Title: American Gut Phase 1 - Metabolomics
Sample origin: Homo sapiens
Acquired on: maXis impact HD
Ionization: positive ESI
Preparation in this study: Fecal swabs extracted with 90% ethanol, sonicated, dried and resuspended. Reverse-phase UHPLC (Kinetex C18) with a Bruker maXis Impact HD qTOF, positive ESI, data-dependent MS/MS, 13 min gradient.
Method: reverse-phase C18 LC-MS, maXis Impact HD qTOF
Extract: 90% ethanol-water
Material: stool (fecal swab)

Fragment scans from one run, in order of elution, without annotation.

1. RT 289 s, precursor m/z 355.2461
355.2493 = 999, 353.2468 = 90, 353.2225 = 114, 353.0816 = 114, 352.9193 = 114, 337.1881 = 131, 331.2998 = 72, 327.2327 = 90,
315.2209 = 59, 314.0954 = 100, 301.1487 = 55, 295.1497 = 90, 293.1392 = 72, 277.1944 = 127, 257.1436 = 72, 255.0448 = 76,
231.1470 = 107, 201.1617 = 79, 195.1999 = 100, 159.1175 = 134, 157.1010 = 72, 157.0855 = 79, 143.0469 = 72, 133.0658 = 72,
105.0356 = 86, 99.0076 = 100

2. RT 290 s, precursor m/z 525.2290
525.2346 = 999, 523.2852 = 112, 487.2906 = 89, 486.8981 = 48, 467.2370 = 68, 466.2098 = 62, 465.2121 = 184, 448.5251 = 54,
434.2201 = 53, 407.1967 = 50, 405.1975 = 140, 361.1079 = 47, 347.1901 = 68, 338.2023 = 48, 331.2354 = 50, 326.2035 = 51,
269.1905 = 48, 237.1232 = 50, 225.1842 = 54, 207.1823 = 53, 205.1670 = 68, 203.1404 = 143, 185.1274 = 81, 169.1307 = 59,
167.0912 = 48, 161.1318 = 53, 145.0970 = 66, 85.0668 = 47

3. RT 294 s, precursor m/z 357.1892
357.1894 = 999, 355.2998 = 57, 355.2545 = 75, 355.2004 = 93, 355.1324 = 28, 352.3236 = 27, 342.9817 = 25, 339.2102 = 28,
337.2556 = 52, 337.2013 = 27, 332.6791 = 54, 325.1989 = 40, 323.1682 = 25, 321.2512 = 27, 315.1620 = 37, 313.1512 = 36,
299.1784 = 37, 272.1970 = 33, 259.1742 = 30, 248.1132 = 27, 233.1669 = 34, 226.1919 = 46, 215.1797 = 45, 190.0231 = 33,
185.0970 = 36, 177.1276 = 34, 147.1094 = 31, 121.1061 = 46

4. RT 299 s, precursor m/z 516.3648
514.3590 = 254, 498.3333 = 51, 497.3323 = 202, 177.1122 = 28, 172.1414 = 113, 171.1378 = 999, 133.0864 = 43, 89.0594 = 51

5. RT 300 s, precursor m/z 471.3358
471.3340 = 56, 469.2085 = 26, 454.3098 = 71, 453.3049 = 170, 177.1118 = 23, 172.1405 = 117, 171.1378 = 999, 133.0867 = 48,
89.0605 = 49

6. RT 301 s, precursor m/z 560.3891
560.3868 = 29, 558.3843 = 433, 542.3594 = 57, 541.3586 = 207, 177.1113 = 20, 172.1412 = 107, 171.1378 = 999, 133.0860 = 43,
89.0593 = 47

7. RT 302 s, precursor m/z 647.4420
647.4402 = 322, 630.4156 = 55, 629.4106 = 204, 177.1114 = 32, 172.1416 = 110, 171.1378 = 999, 133.0849 = 80, 89.0600 = 80

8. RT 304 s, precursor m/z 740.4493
740.4481 = 999, 737.4919 = 14, 595.3274 = 26, 171.1389 = 32, 89.0604 = 14

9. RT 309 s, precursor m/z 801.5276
801.5282 = 62, 799.5145 = 35, 414.2689 = 129, 413.2656 = 521, 412.2537 = 271, 411.2509 = 999, 408.3139 = 41, 407.2990 = 24,
392.2875 = 34, 391.2843 = 102, 373.2740 = 40, 355.2623 = 36, 309.2568 = 35

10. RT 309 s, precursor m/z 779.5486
392.2878 = 209, 391.2847 = 817, 390.2723 = 203, 389.2684 = 790, 374.2759 = 111, 373.2729 = 479, 372.2625 = 255, 371.2585 = 999,
356.2661 = 86, 355.2640 = 373, 354.2492 = 35, 353.2488 = 166, 337.2535 = 91, 335.2368 = 50, 326.2565 = 99, 325.2524 = 386,
310.2583 = 47, 309.2577 = 293, 307.2416 = 64, 245.1536 = 42, 243.1368 = 39, 215.1794 = 59, 213.1650 = 46, 211.1465 = 36,
201.1639 = 28, 199.1481 = 76, 147.1156 = 79, 145.1012 = 80

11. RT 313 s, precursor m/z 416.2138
416.2154 = 20, 409.1553 = 22, 281.1366 = 50, 147.0640 = 42, 135.0797 = 102, 133.0638 = 52, 120.0888 = 107, 119.0854 = 999,
107.0854 = 32

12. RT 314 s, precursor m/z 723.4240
721.4327 = 42, 721.3096 = 41, 714.9265 = 21, 665.3010 = 20, 585.3021 = 22, 569.2714 = 27, 521.3087 = 24, 483.2659 = 25,
429.2635 = 32, 428.1717 = 23, 427.2184 = 26, 413.2612 = 108, 412.2556 = 251, 411.2499 = 999, 407.3031 = 27, 373.2703 = 33,
371.2598 = 25, 338.2421 = 22, 247.1721 = 24, 149.1010 = 25, 123.1135 = 24

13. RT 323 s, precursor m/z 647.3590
647.3563 = 179, 645.4202 = 595, 645.3179 = 120, 645.2748 = 170, 644.4180 = 117, 644.2809 = 117, 644.0033 = 148, 617.4040 = 108,
571.2764 = 321, 433.2153 = 105, 416.9215 = 126, 389.1744 = 105, 387.1500 = 139, 353.1813 = 139, 335.1657 = 999, 335.1024 = 108,
331.1999 = 200, 323.2617 = 123, 271.1693 = 163, 269.1978 = 114, 267.1878 = 108, 214.0578 = 105, 211.1650 = 139, 177.1281 = 105,
133.0848 = 105, 130.0800 = 108, 124.0805 = 108, 121.1031 = 117

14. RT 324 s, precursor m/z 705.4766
703.4874 = 37, 703.4458 = 50, 689.4490 = 33, 645.3033 = 42, 405.1537 = 42, 375.2891 = 143, 372.1649 = 34, 371.1681 = 41,
358.2818 = 214, 357.2793 = 999, 357.1587 = 39, 357.1199 = 28, 355.2609 = 34, 355.2193 = 30, 342.2148 = 39, 340.2599 = 31,
321.2585 = 51, 285.1888 = 46, 282.1899 = 35, 225.1878 = 28, 221.1504 = 57, 206.1477 = 33, 193.1206 = 30, 187.1476 = 37,
185.1409 = 30, 173.0774 = 28, 158.1024 = 28, 155.0829 = 30

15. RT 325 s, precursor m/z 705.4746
703.4216 = 51, 699.3262 = 32, 376.2940 = 52, 375.2896 = 46, 374.2768 = 88, 373.2738 = 134, 361.1934 = 30, 359.2928 = 31,
358.2805 = 305, 357.2795 = 999, 356.2686 = 32, 355.2653 = 223, 339.2687 = 85, 338.2569 = 40, 337.2502 = 128, 335.1572 = 37,
321.2542 = 61, 301.2231 = 33, 285.2097 = 33, 281.1815 = 37, 275.1997 = 34, 215.1803 = 97, 195.1371 = 46, 175.1461 = 40,
149.1325 = 30, 147.1174 = 28, 143.0818 = 30, 121.1039 = 59

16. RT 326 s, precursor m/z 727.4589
725.3318 = 341, 724.4163 = 84, 724.3243 = 91, 723.3771 = 90, 722.3158 = 62, 721.3152 = 74, 703.2944 = 72, 669.2913 = 65,
667.3044 = 68, 489.0003 = 45, 487.2278 = 49, 433.2865 = 96, 417.2886 = 57, 416.2799 = 251, 415.2827 = 999, 414.2701 = 178,
413.2650 = 832, 365.1953 = 65, 358.2874 = 105, 355.2735 = 49, 322.1697 = 51, 272.2115 = 60, 225.1568 = 90, 204.7784 = 77,
169.1026 = 74, 159.1140 = 45, 133.0894 = 44, 85.0313 = 51

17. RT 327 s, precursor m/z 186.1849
186.1832 = 999, 148.9806 = 50, 116.1071 = 56, 115.9593 = 76, 103.0509 = 98

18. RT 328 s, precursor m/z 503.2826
503.2809 = 999, 500.2362 = 47, 459.2057 = 43, 458.1621 = 78, 440.1544 = 42, 427.2386 = 42, 376.1875 = 36, 367.2097 = 40,
339.1573 = 40, 307.1946 = 55, 264.2014 = 39, 261.1838 = 39, 247.1658 = 72, 244.2417 = 43, 239.1501 = 88, 228.1957 = 44,
227.0652 = 40, 201.1631 = 75, 198.1568 = 78, 187.1494 = 92, 180.9925 = 43, 179.0166 = 42, 171.1348 = 48, 135.1087 = 47,
118.0951 = 43, 113.0578 = 39, 104.1036 = 36, 92.0551 = 44

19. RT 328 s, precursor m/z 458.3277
458.3290 = 999, 440.3134 = 56, 440.2024 = 27, 438.1833 = 22, 424.3168 = 27, 396.3128 = 53, 394.3093 = 22, 379.2686 = 22,
331.1824 = 22, 300.2778 = 22, 291.2037 = 22, 284.2025 = 22, 259.1695 = 25, 219.1463 = 23, 215.1765 = 24, 203.1525 = 29,
191.1840 = 24, 189.1300 = 25, 185.1002 = 21, 182.8119 = 25, 173.1469 = 30, 167.1014 = 23, 157.1035 = 58, 151.1532 = 20,
149.0880 = 32, 145.0996 = 22, 132.0964 = 21, 123.0882 = 33

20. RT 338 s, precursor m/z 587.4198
587.4196 = 158, 585.2824 = 27, 584.2752 = 46, 570.3956 = 51, 569.3893 = 186, 200.1733 = 128, 199.1692 = 999, 177.1123 = 24,
133.0852 = 52, 89.0599 = 37

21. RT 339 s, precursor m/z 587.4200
587.4190 = 224, 584.2792 = 34, 570.3948 = 74, 569.3900 = 253, 200.1730 = 124, 199.1694 = 999, 177.1121 = 32, 133.0853 = 54,
89.0604 = 34

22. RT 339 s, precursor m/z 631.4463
631.4457 = 153, 614.4214 = 36, 613.4156 = 123, 200.1733 = 122, 199.1694 = 999, 177.1099 = 36, 133.0857 = 52, 89.0602 = 45

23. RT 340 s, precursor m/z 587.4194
587.4195 = 143, 584.2730 = 23, 570.3933 = 46, 569.3900 = 164, 200.1725 = 140, 199.1693 = 999, 133.0847 = 39, 89.0594 = 53

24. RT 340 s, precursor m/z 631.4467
631.4449 = 177, 614.4199 = 47, 613.4165 = 142, 200.1732 = 127, 199.1693 = 999, 177.1114 = 29, 133.0853 = 40, 89.0603 = 43

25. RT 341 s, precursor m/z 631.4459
631.4464 = 174, 614.4174 = 57, 613.4153 = 147, 200.1732 = 145, 199.1695 = 999, 133.0855 = 52, 89.0595 = 54

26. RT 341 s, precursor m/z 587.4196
587.4174 = 120, 584.2789 = 21, 570.3939 = 36, 569.3896 = 145, 200.1722 = 147, 199.1690 = 999, 177.1114 = 27, 133.0861 = 37,
89.0601 = 39

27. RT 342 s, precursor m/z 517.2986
517.2977 = 999, 502.3356 = 15, 459.2925 = 29, 439.2783 = 14, 397.2577 = 12, 396.2475 = 14, 348.1997 = 15, 343.1863 = 12,
319.1389 = 17, 303.3375 = 12, 301.1284 = 12, 275.1909 = 18, 255.1600 = 13, 251.1615 = 14, 243.2101 = 21, 239.1256 = 12,
227.1991 = 15, 199.1667 = 39, 189.1365 = 13, 184.0791 = 69, 171.1397 = 16, 166.0900 = 13, 147.1211 = 18, 135.0901 = 13,
132.0054 = 14, 119.0688 = 16, 117.0723 = 16, 103.0423 = 15

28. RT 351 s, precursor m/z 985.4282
985.4313 = 999, 983.4416 = 482, 982.4398 = 56, 981.4318 = 154, 925.3986 = 248, 923.4205 = 103, 863.4153 = 70, 806.3831 = 63,
805.3495 = 85, 805.0116 = 47, 761.3742 = 47, 745.4113 = 53, 685.3204 = 53, 682.3356 = 75, 625.2744 = 57, 565.2774 = 60,
511.2150 = 47, 455.2997 = 55, 423.2557 = 95, 363.2324 = 82, 262.9010 = 56, 228.1461 = 77, 221.0539 = 56, 217.1204 = 47,
173.1297 = 47, 148.1151 = 50, 129.0750 = 76, 127.0767 = 80

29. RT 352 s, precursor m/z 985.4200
985.4283 = 999, 983.4517 = 334, 982.4713 = 81, 925.4023 = 164, 923.4357 = 69, 873.4738 = 49, 865.4116 = 50, 816.6758 = 44,
805.3600 = 54, 745.3381 = 50, 685.3076 = 46, 641.3073 = 46, 566.6093 = 44, 565.2806 = 46, 423.2657 = 59, 401.1954 = 42,
303.2037 = 61, 227.2025 = 41, 181.1035 = 91, 179.0803 = 85, 177.1122 = 60, 175.1477 = 40, 155.0878 = 46, 151.0770 = 40,
144.0767 = 46, 143.0875 = 76, 133.1034 = 46, 129.0698 = 45

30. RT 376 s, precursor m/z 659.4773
659.4764 = 161, 642.4503 = 40, 641.4471 = 97, 228.2039 = 145, 227.2005 = 999, 177.1118 = 41, 133.0857 = 82, 89.0596 = 66

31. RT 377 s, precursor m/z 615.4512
615.4511 = 197, 598.4241 = 66, 597.4214 = 172, 228.2042 = 155, 227.2008 = 999, 177.1124 = 42, 133.0858 = 69, 89.0602 = 53

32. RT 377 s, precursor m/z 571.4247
571.4250 = 103, 554.3978 = 50, 553.3955 = 173, 229.2084 = 20, 228.2042 = 151, 227.2007 = 999, 177.1120 = 29, 133.0854 = 48,
89.0599 = 44

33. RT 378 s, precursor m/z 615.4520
615.4510 = 194, 598.4250 = 59, 597.4213 = 188, 228.2042 = 158, 227.2007 = 999, 177.1118 = 38, 133.0859 = 70, 89.0598 = 48

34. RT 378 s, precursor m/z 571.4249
571.4248 = 98, 554.3984 = 58, 553.3951 = 175, 228.2037 = 143, 227.2007 = 999, 177.1124 = 26, 133.0858 = 50, 89.0601 = 44

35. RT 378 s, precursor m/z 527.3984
527.3979 = 46, 510.3721 = 56, 509.3681 = 174, 228.2041 = 142, 227.2007 = 999, 133.0852 = 39, 89.0597 = 34

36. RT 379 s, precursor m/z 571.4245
571.4245 = 96, 554.3989 = 43, 553.3953 = 152, 228.2040 = 154, 227.2008 = 999, 177.1121 = 27, 133.0857 = 50, 89.0594 = 44

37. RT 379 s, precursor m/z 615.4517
615.4510 = 123, 598.4250 = 37, 597.4216 = 123, 228.2037 = 147, 227.2008 = 999, 177.1119 = 24, 133.0858 = 57, 89.0596 = 44

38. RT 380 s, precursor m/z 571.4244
571.4250 = 80, 554.3972 = 51, 553.3933 = 138, 228.2039 = 153, 227.2007 = 999, 177.1114 = 22, 133.0863 = 45, 89.0598 = 38

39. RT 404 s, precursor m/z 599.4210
599.4183 = 200, 597.3456 = 22, 597.0333 = 21, 596.3501 = 38, 403.1983 = 28, 357.2761 = 24, 300.2610 = 63, 299.2594 = 346,
299.2254 = 25, 281.2473 = 55, 263.2357 = 46, 255.2308 = 26, 254.1463 = 21, 232.1147 = 23, 228.2039 = 143, 227.2005 = 999,
227.1131 = 24, 177.1103 = 42, 161.0806 = 27, 133.0878 = 52, 123.1151 = 20, 111.1214 = 26

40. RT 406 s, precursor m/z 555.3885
555.3880 = 104, 553.2988 = 144, 509.3669 = 35, 379.2876 = 24, 319.2655 = 30, 257.2238 = 24, 255.2305 = 187, 228.2034 = 165,
227.2006 = 999, 166.0880 = 24, 133.0858 = 25, 89.0586 = 27

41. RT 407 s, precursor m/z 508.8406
508.8422 = 88, 507.2930 = 194, 506.2993 = 38, 501.3242 = 49, 471.3222 = 34, 467.3326 = 31, 447.2705 = 45, 418.1939 = 31,
395.2223 = 68, 256.2340 = 130, 255.2326 = 830, 232.1282 = 98, 228.2017 = 80, 227.2010 = 999, 211.2068 = 38, 209.1993 = 34,
199.1236 = 41, 177.1127 = 99, 144.0749 = 71, 142.0269 = 41, 134.0888 = 30, 133.0873 = 56, 124.0805 = 31, 123.1151 = 36,
113.0968 = 43, 95.0865 = 30, 89.0595 = 95, 81.0703 = 46

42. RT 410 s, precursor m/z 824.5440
824.5439 = 999, 820.5844 = 20, 595.3347 = 20, 256.2348 = 15, 255.2316 = 19

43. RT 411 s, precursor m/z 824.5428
824.5439 = 999, 821.5842 = 13, 820.5911 = 19, 595.3326 = 20, 257.2404 = 13, 256.2349 = 33, 255.2302 = 51

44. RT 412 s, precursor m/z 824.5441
824.5449 = 999, 821.5955 = 19, 820.5898 = 40, 595.3342 = 18, 257.2368 = 14, 256.2375 = 34, 255.2337 = 33

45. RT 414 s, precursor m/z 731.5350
731.5355 = 178, 713.5067 = 67, 507.2762 = 22, 256.2361 = 158, 255.2319 = 999, 177.1119 = 27, 133.0858 = 61, 89.0601 = 54

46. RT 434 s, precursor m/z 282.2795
282.2820 = 999, 266.2675 = 103, 265.2464 = 62, 261.2466 = 65, 247.2436 = 159, 243.2330 = 165, 242.2737 = 90, 208.8818 = 81,
207.2170 = 78, 198.1868 = 65, 184.1655 = 90, 181.1518 = 62, 163.1452 = 100, 152.9488 = 78, 149.1293 = 125, 135.1164 = 128,
125.1311 = 125, 111.1153 = 174, 107.0822 = 59, 100.1153 = 78, 97.1029 = 196, 95.0863 = 106, 94.9477 = 93, 89.0598 = 159,
85.1012 = 152, 81.0657 = 72

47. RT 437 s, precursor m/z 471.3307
471.3296 = 999, 469.3611 = 92, 469.3087 = 71, 469.2444 = 55, 461.4103 = 92, 427.3628 = 69, 411.3065 = 46, 383.3023 = 41,
365.2681 = 51, 357.2363 = 62, 354.2435 = 64, 341.1919 = 44, 323.1191 = 51, 319.1993 = 67, 311.8317 = 41, 283.2616 = 44,
282.0981 = 83, 275.2152 = 57, 255.9097 = 55, 246.1516 = 69, 233.2258 = 154, 212.9432 = 76, 149.1293 = 115, 137.1003 = 108,
117.0653 = 41, 111.1146 = 69, 109.1033 = 51, 95.0841 = 44

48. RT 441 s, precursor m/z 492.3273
490.3947 = 163, 490.3627 = 78, 489.4353 = 65, 446.2561 = 57, 371.2685 = 57, 355.2580 = 186, 337.2647 = 76, 309.2497 = 70,
284.2642 = 205, 283.2646 = 999, 283.2206 = 76, 281.2486 = 84, 256.2357 = 52, 249.1638 = 55, 245.2489 = 52, 241.2597 = 58,
219.2122 = 61, 213.1693 = 66, 177.1109 = 120, 172.1458 = 50, 171.1348 = 173, 171.1112 = 53, 169.0986 = 53, 147.1151 = 81,
133.0851 = 94, 127.1490 = 61, 102.0516 = 52, 89.0599 = 239

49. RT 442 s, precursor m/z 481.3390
479.3319 = 252, 479.2088 = 37, 478.3473 = 32, 429.0045 = 30, 284.2610 = 220, 284.1862 = 33, 283.2637 = 999, 265.1682 = 37,
239.2354 = 59, 227.0941 = 40, 221.1337 = 35, 199.0958 = 28, 177.1110 = 133, 171.1394 = 36, 163.0286 = 30, 155.1038 = 31,
134.0861 = 49, 133.0857 = 286, 117.0845 = 32, 115.0720 = 57, 111.1188 = 39, 111.0745 = 39, 107.0606 = 32, 102.0689 = 29,
95.0841 = 43, 89.0603 = 197, 81.0713 = 30, 80.0350 = 50

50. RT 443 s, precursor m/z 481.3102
481.3073 = 999, 479.3336 = 65, 470.3091 = 27, 284.2681 = 256, 283.2632 = 898, 239.2343 = 32, 221.1349 = 38, 177.1144 = 98,
175.0992 = 26, 134.0920 = 27, 133.0858 = 184, 95.0856 = 22, 89.0590 = 209, 87.0461 = 30, 85.0991 = 31

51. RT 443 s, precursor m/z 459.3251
457.3474 = 393, 457.1968 = 21, 437.1267 = 21, 284.2695 = 144, 283.2632 = 999, 283.1649 = 22, 281.3475 = 21, 274.9441 = 31,
221.1397 = 56, 220.1245 = 25, 199.1257 = 21, 177.1123 = 70, 161.1125 = 33, 158.1621 = 23, 134.0867 = 29, 133.0854 = 166,
124.0780 = 31, 110.1123 = 36, 89.0599 = 200, 89.0376 = 25, 87.0443 = 49, 85.1013 = 32, 83.0704 = 20
